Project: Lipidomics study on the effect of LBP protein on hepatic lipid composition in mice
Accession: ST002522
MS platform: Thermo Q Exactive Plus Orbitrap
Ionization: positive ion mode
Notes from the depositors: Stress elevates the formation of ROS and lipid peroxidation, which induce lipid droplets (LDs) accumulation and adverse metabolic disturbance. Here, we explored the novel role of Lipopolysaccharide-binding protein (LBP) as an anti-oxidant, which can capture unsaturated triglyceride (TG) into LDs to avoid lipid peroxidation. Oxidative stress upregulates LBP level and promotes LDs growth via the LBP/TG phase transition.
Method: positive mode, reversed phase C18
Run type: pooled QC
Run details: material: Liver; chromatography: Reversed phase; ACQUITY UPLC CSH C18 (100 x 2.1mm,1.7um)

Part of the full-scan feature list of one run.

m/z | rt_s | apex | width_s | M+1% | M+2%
747.5201 | 502 | 3.6e6 | 7 | 44 | 16
883.5353 | 502 | 2.8e6 | 6 | 46 | -
769.5028 | 502 | 2.4e6 | 7 | 51 | -
822.5311 | 502 | 2.3e6 | 11 | 41 | -
689.4983 | 502 | 5.8e5 | 7 | - | -
601.5219 | 504 | 1.2e7 | 6 | 40 | 8
718.5419 | 504 | 7.9e6 | 6 | 43 | 10
301.5442 | 504 | 2.7e6 | 5 | - | -
1563.1244 | 504 | 2.1e6 | 6 | - | -
782.9648 | 504 | 9.9e5 | 9 | - | -
584.5642 | 504 | 6.8e5 | 7 | - | -
742.5421 | 504 | 5.5e5 | 7 | - | -
856.5881 | 505 | 9.8e6 | 8 | 47 | -
1588.1342 | 505 | 3.9e6 | 6 | 78 | 49
1538.1217 | 505 | 3.6e6 | 5 | 94 | 44
1586.1188 | 505 | 2.8e6 | 5 | 83 | -
872.5420 | 505 | 1.9e6 | 8 | - | -
793.5609 | 505 | 1.8e6 | 6 | 84 | -
866.5256 | 505 | 7.4e5 | 9 | - | -
1572.0996 | 505 | 7.3e5 | 6 | - | -
251.2016 | 505 | 6.4e5 | 107 | - | -
201.1358 | 505 | 6.2e5 | 8 | - | -
801.5466 | 505 | 5.9e5 | 6 | - | -
1234.7979 | 505 | 5.2e5 | 5 | 79 | -
201.1406 | 505 | 5.0e5 | 6 | - | -
750.5101 | 506 | 1.0e7 | 6 | 47 | 20
820.5286 | 506 | 5.3e6 | 6 | 41 | -
805.0565 | 506 | 2.6e6 | 6 | 28 | -
1550.1218 | 506 | 1.3e6 | 6 | - | -
844.5888 | 506 | 7.1e5 | 17 | - | -
1533.0763 | 506 | 7.0e5 | 5 | - | -
845.5921 | 506 | 6.3e5 | 10 | - | -
772.4926 | 506 | 5.8e5 | 5 | - | -
792.0492 | 506 | 5.5e5 | 8 | - | -
824.5824 | 506 | 4.2e5 | 11 | - | -
790.5324 | 508 | 4.6e6 | 8 | 41 | -
719.5744 | 508 | 4.2e6 | 6 | 50 | -
826.6026 | 508 | 1.5e6 | 10 | 38 | -
811.6053 | 508 | 6.4e5 | 4 | - | -
537.1684 | 508 | 5.8e5 | 20 | - | -
841.6224 | 508 | 5.7e5 | 9 | - | -
217.1079 | 508 | 5.2e5 | 19 | - | -
293.2119 | 508 | 4.9e5 | 22 | - | -
1210.8179 | 509 | 1.0e7 | 5 | 79 | 33
873.5500 | 509 | 3.6e6 | 8 | 48 | -
1238.8473 | 509 | 2.1e6 | 5 | - | -
1216.7773 | 509 | 1.4e6 | 4 | - | -
1496.0702 | 509 | 8.0e5 | 5 | 90 | -
790.5694 | 509 | 7.7e5 | 8 | - | -
890.5785 | 510 | 9.7e6 | 6 | 51 | 14
904.5940 | 510 | 5.7e6 | 6 | 46 | 17
613.5221 | 510 | 5.6e6 | 6 | 42 | 13
810.5320 | 510 | 3.9e6 | 10 | - | -
814.5408 | 510 | 3.9e6 | 8 | 51 | -
627.5380 | 510 | 3.3e6 | 6 | 42 | -
736.4920 | 510 | 2.4e6 | 6 | 49 | -
887.5667 | 510 | 1.6e6 | 8 | 43 | -
895.5348 | 510 | 1.5e6 | 8 | 49 | -
208.1437 | 510 | 1.1e6 | 6 | - | -
734.5809 | 510 | 1.0e6 | 6 | - | -
909.5478 | 510 | 8.8e5 | 5 | 47 | -
208.1498 | 510 | 6.7e5 | 6 | - | -
573.4898 | 510 | 6.6e5 | 5 | - | -
1548.0957 | 510 | 5.5e5 | 10 | - | -
309.2070 | 510 | 4.2e5 | 20 | - | -
854.5705 | 511 | 7.7e6 | 6 | 45 | -
882.6036 | 511 | 2.9e6 | 6 | 55 | 16
816.5922 | 511 | 1.4e6 | 6 | 68 | -
1478.0244 | 511 | 1.1e6 | 6 | 79 | -
208.3948 | 511 | 6.4e5 | 6 | - | -
850.7884 | 511 | 6.3e5 | 11 | - | -
904.8340 | 511 | 6.2e5 | 7 | - | -
870.5448 | 511 | 5.6e5 | 10 | - | -
900.8037 | 511 | 5.5e5 | 5 | - | -
786.5050 | 512 | 6.1e6 | 5 | 47 | -
740.5604 | 512 | 1.3e6 | 6 | 56 | -
1528.0425 | 512 | 8.1e5 | 6 | 114 | -
339.2906 | 514 | 6.4e6 | 8 | 20 | -
776.5251 | 514 | 5.6e6 | 9 | 53 | -
792.5805 | 514 | 4.7e6 | 6 | 43 | -
816.5537 | 514 | 3.7e6 | 8 | - | -
775.5528 | 514 | 2.2e6 | 8 | 37 | -
797.5347 | 514 | 1.2e6 | 5 | - | -
760.4911 | 515 | 3.4e6 | 6 | 46 | -
1520.0746 | 515 | 1.6e6 | 8 | 71 | -
859.6022 | 515 | 1.5e6 | 10 | 43 | -
916.5932 | 515 | 9.4e5 | 6 | - | -
1543.0624 | 515 | 5.8e5 | 6 | - | -
822.6025 | 516 | 2.4e6 | 6 | - | -
779.0416 | 516 | 2.3e6 | 5 | - | -
1494.0592 | 516 | 1.5e6 | 5 | 97 | -
836.5920 | 516 | 1.4e6 | 10 | - | -
800.5918 | 516 | 6.4e5 | 5 | - | -
397.7554 | 516 | 4.9e5 | 5 | - | -
612.1867 | 516 | 4.6e5 | 10 | - | -
1512.1061 | 517 | 6.8e6 | 4 | - | -
794.5138 | 517 | 4.1e6 | 6 | 50 | 24
767.5413 | 517 | 3.4e6 | 8 | - | -
846.5270 | 517 | 2.1e6 | 5 | 39 | -
1538.1215 | 517 | 1.7e6 | 5 | 68 | -
1523.0917 | 517 | 1.1e6 | 4 | - | -
756.9226 | 517 | 6.1e5 | 5 | - | -
1550.1204 | 520 | 6.1e6 | 5 | 88 | -
1635.1228 | 520 | 4.9e6 | 8 | 56 | -
844.5250 | 520 | 2.5e6 | 5 | - | -
301.5429 | 520 | 2.3e6 | 4 | - | -
1588.1364 | 521 | 5.0e6 | 9 | 83 | 54
1570.0900 | 521 | 4.6e6 | 4 | 82 | -
807.0077 | 522 | 5.5e6 | 7 | - | -
403.2796 | 522 | 3.7e6 | 6 | - | -
807.1619 | 522 | 3.5e6 | 7 | - | -
403.0285 | 522 | 3.4e6 | 6 | 59 | -
795.0644 | 522 | 2.4e6 | 5 | - | -
202.3926 | 522 | 1.9e6 | 6 | - | -
403.5451 | 522 | 1.3e6 | 4 | - | -
806.9864 | 523 | 7.3e6 | 7 | - | -
826.0475 | 523 | 2.7e6 | 6 | - | -
1546.0880 | 525 | 3.5e6 | 9 | 75 | -
1624.6319 | 525 | 2.6e6 | 6 | - | -
714.5107 | 525 | 8.1e6 | 6 | - | -
1634.1162 | 525 | 3.5e6 | 9 | - | -
1718.1370 | 525 | 2.8e6 | 3 | - | -
651.5389 | 526 | 8.0e6 | 6 | 61 | -
1577.1387 | 526 | 2.5e6 | 7 | - | -
911.5690 | 527 | 4.5e6 | 5 | 57 | -
830.5666 | 527 | 5.0e6 | 11 | - | -
781.5609 | 527 | 2.5e6 | 4 | - | -
772.5777 | 528 | 5.6e6 | 15 | - | -
726.5101 | 528 | 1.5e6 | 3 | - | -
845.5294 | 528 | 1.3e6 | 5 | - | -
1661.1376 | 528 | 2.6e6 | 4 | - | -
208.1500 | 529 | 1.2e7 | 7 | 14 | -
208.4007 | 529 | 6.0e6 | 7 | - | -
870.5445 | 529 | 3.4e6 | 4 | 53 | -
832.1507 | 529 | 2.2e6 | 4 | - | -
208.3944 | 530 | 8.4e6 | 7 | - | -
790.5399 | 530 | 6.0e6 | 7 | 65 | -
1602.1532 | 530 | 2.4e6 | 4 | - | -
831.5736 | 530 | 2.3e6 | 10 | - | -
299.2590 | 530 | 1.0e6 | 12 | - | -
1535.1589 | 531 | 1.2e7 | 6 | 82 | 42
876.8023 | 531 | 8.0e6 | 8 | 61 | 27
1509.1428 | 531 | 6.7e6 | 6 | 64 | 37
874.7901 | 531 | 4.1e6 | 10 | 74 | -
1539.1221 | 531 | 3.9e6 | 4 | - | -
728.5230 | 531 | 3.8e6 | 6 | - | -
872.7722 | 531 | 1.8e6 | 8 | - | -
792.5940 | 533 | 9.7e6 | 6 | 42 | -
816.5496 | 533 | 1.2e6 | 7 | - | -
369.3530 | 534 | 1.2e7 | 6 | 30 | -
776.5820 | 534 | 3.5e6 | 5 | - | -
584.5631 | 534 | 3.2e6 | 5 | - | -
604.4973 | 534 | 1.8e6 | 5 | - | -
704.5259 | 535 | 4.9e6 | 5 | - | -
862.6269 | 535 | 3.6e6 | 6 | - | -
884.6118 | 535 | 3.1e6 | 6 | - | -
742.5386 | 535 | 2.7e6 | 9 | - | -
852.8043 | 535 | 1.9e6 | 9 | - | -
738.5088 | 535 | 1.3e6 | 10 | - | -
610.1874 | 535 | 9.0e5 | 6 | - | -
575.5051 | 535 | 8.6e5 | 5 | - | -
858.5303 | 536 | 1.0e7 | 6 | 57 | 18
796.5867 | 536 | 4.6e6 | 7 | 51 | 27
383.3321 | 536 | 1.6e6 | 12 | - | -
520.5113 | 536 | 1.2e6 | 8 | - | -
263.2378 | 536 | 7.7e5 | 7 | - | -
1672.0848 | 537 | 4.6e6 | 5 | 95 | 58
814.5397 | 537 | 3.4e6 | 7 | - | -
766.5771 | 537 | 2.7e6 | 6 | 61 | -
209.1332 | 537 | 2.0e6 | 6 | - | -
209.1394 | 537 | 1.2e6 | 6 | - | -
209.3842 | 537 | 1.1e6 | 5 | - | -
577.5214 | 538 | 6.7e6 | 5 | 39 | -
1601.0698 | 539 | 4.0e6 | 5 | - | -
786.5074 | 539 | 3.5e6 | 10 | - | -
279.2330 | 539 | 1.5e6 | 16 | - | -
1496.0733 | 540 | 8.5e6 | 5 | - | -
1498.0841 | 540 | 4.3e6 | 4 | - | -
1589.1428 | 540 | 4.3e6 | 8 | - | -
729.5932 | 540 | 3.2e6 | 5 | 69 | -
391.2813 | 542 | 2.2e6 | 6 | - | -
1669.1335 | 543 | 1.2e7 | 8 | 127 | 63
623.5059 | 543 | 7.9e6 | 8 | - | -
764.5916 | 543 | 3.8e6 | 5 | - | -
391.0296 | 543 | 2.3e6 | 5 | - | -
341.3062 | 545 | 3.0e6 | 9 | - | -
226.1512 | 545 | 2.0e6 | 5 | - | -
930.6097 | 546 | 3.0e6 | 5 | - | -
624.5097 | 546 | 2.9e6 | 8 | - | -
805.5595 | 547 | 2.9e6 | 6 | - | -
1554.0573 | 548 | 1.0e7 | 7 | 114 | 56
1677.1010 | 548 | 5.8e6 | 4 | - | -
859.6066 | 548 | 2.8e6 | 5 | - | -
728.5260 | 548 | 2.5e6 | 5 | - | -
202.3944 | 549 | 1.2e7 | 6 | - | -
1582.0818 | 549 | 9.8e6 | 5 | - | -
830.5701 | 549 | 9.6e6 | 6 | 44 | -
809.5027 | 549 | 8.5e6 | 6 | - | -
202.4005 | 549 | 7.6e6 | 6 | - | -
809.6806 | 549 | 7.2e6 | 5 | - | -
